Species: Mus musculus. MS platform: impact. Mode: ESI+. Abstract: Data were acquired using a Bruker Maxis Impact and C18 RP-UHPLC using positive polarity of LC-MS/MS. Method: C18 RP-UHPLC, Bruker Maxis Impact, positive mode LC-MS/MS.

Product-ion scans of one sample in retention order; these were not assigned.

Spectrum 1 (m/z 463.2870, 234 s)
# Product m/z|I
86.0949|22
120.0788|100
121.0819|10
191.1156|94
192.1187|13
219.1100|46
220.1129|6
233.1624|14
245.1831|26
261.1566|5

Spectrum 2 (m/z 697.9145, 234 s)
# Product m/z|I
86.0955|17
117.1004|27
120.0788|12
129.0999|23
200.1370|13
211.1055|22
228.1316|100
229.1344|14
341.2154|14
398.2351|17

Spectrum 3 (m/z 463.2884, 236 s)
# Product m/z|I
86.0954|22
120.0793|100
121.0826|10
191.1162|75
192.1196|11
219.1110|31
220.1147|4
233.1626|9
245.1842|15

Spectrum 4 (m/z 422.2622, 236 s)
# Product m/z|I
86.0956|18
120.0792|26
136.0741|100
137.0770|10
146.1163|10
233.1635|6
249.1581|22

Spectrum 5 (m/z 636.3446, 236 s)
# Product m/z|I
130.0491|34
147.0745|65
246.1429|30
256.1427|33
279.1319|100
284.1371|40
529.2723|20
584.3829|20
612.3782|46
613.3800|15

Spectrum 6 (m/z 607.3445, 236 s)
# Product m/z|I
86.0953|22
120.0793|100
129.1004|19
136.0742|35
165.0526|24
182.0794|31
183.1476|43
233.1631|96
261.1575|57
567.3396|21

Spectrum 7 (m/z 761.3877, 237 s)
# Product m/z|I
120.0792|56
323.1698|49
380.1677|40
392.1906|100
397.1635|41
410.1999|43
485.2343|44
640.3603|42
673.3380|46
682.3453|42

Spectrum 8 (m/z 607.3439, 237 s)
# Product m/z|I
86.0953|22
120.0790|100
136.0737|33
165.0522|20
182.0797|28
183.1472|36
233.1623|82
234.1655|15
261.1570|47
567.3392|17

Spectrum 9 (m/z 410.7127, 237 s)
# Product m/z|I
70.0645|13
120.0793|100
121.0826|11
141.1006|16
162.0735|14
169.0954|13
217.1317|31
219.1470|50
247.1413|28
259.1261|36

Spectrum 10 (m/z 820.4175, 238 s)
# Product m/z|I
217.1315|12
245.1263|9
247.1416|9
259.1266|100
260.1295|13
503.2457|34
504.2496|10
562.2974|10
574.2825|12
820.4172|16

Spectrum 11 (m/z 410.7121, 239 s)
# Product m/z|I
70.0642|20
120.0792|100
145.0264|31
147.0418|26
169.0949|15
177.0531|64
217.1315|22
219.1469|42
247.1413|22
259.1250|24

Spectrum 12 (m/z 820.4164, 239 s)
# Product m/z|I
217.1316|12
245.1258|10
247.1419|9
259.1264|100
260.1297|13
318.1779|8
503.2453|25
504.2484|8
574.2825|10
820.4172|11
